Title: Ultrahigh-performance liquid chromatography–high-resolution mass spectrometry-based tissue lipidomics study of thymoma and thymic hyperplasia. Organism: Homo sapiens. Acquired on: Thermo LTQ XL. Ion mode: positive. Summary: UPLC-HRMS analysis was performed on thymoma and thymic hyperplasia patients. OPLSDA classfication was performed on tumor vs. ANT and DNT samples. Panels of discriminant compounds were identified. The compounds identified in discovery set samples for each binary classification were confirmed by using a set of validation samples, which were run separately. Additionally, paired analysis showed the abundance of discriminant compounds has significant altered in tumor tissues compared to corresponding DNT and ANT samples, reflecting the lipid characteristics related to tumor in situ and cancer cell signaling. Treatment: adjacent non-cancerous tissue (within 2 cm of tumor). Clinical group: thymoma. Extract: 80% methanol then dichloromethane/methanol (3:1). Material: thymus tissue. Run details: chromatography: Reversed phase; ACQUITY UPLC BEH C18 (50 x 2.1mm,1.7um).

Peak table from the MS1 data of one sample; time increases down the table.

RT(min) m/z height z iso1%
14.10 814.596 6.1e3 - -
14.10 852.642 6.0e3 - -
14.11 809.651 4.8e4 - -
14.11 787.605 3.0e4 - -
14.11 691.671 2.8e4 - -
14.11 787.734 2.7e4 1 52
14.11 813.617 2.5e4 - -
14.11 198.267 1.8e4 - -
14.11 429.344 1.1e4 - -
14.11 866.663 7.8e3 - -
14.11 604.603 6.8e3 - -
14.11 488.394 6.7e3 - -
14.11 800.147 6.4e3 - -
14.11 787.865 6.0e3 - -
14.13 840.702 6.6e4 1 27
14.13 768.691 1.8e4 - -
14.13 200.134 1.3e4 - -
14.14 787.622 2.5e4 - -
14.14 813.755 2.1e4 - -
14.14 788.721 1.5e4 - -
14.14 1003.936 1.0e4 1 90
14.14 384.372 8.7e3 - -
14.14 878.702 7.1e3 - -
14.14 787.827 7.0e3 - -
14.14 813.522 6.2e3 3 117
14.14 789.712 6.1e3 - -
14.16 883.646 2.4e4 - -
14.16 814.749 1.3e4 - -
14.16 384.367 1.0e4 - -
14.16 384.331 1.0e4 - -
14.16 813.163 9.4e3 - -
14.16 868.678 7.8e3 - -
14.16 758.222 6.0e3 - -
14.17 338.331 1.4e4 - -
14.17 629.604 7.7e3 - -
14.17 951.635 7.5e3 - -
14.17 658.553 7.0e3 - -
14.17 151.035 6.3e3 - -
14.19 384.334 1.8e4 - -
14.21 813.739 3.0e4 1 47
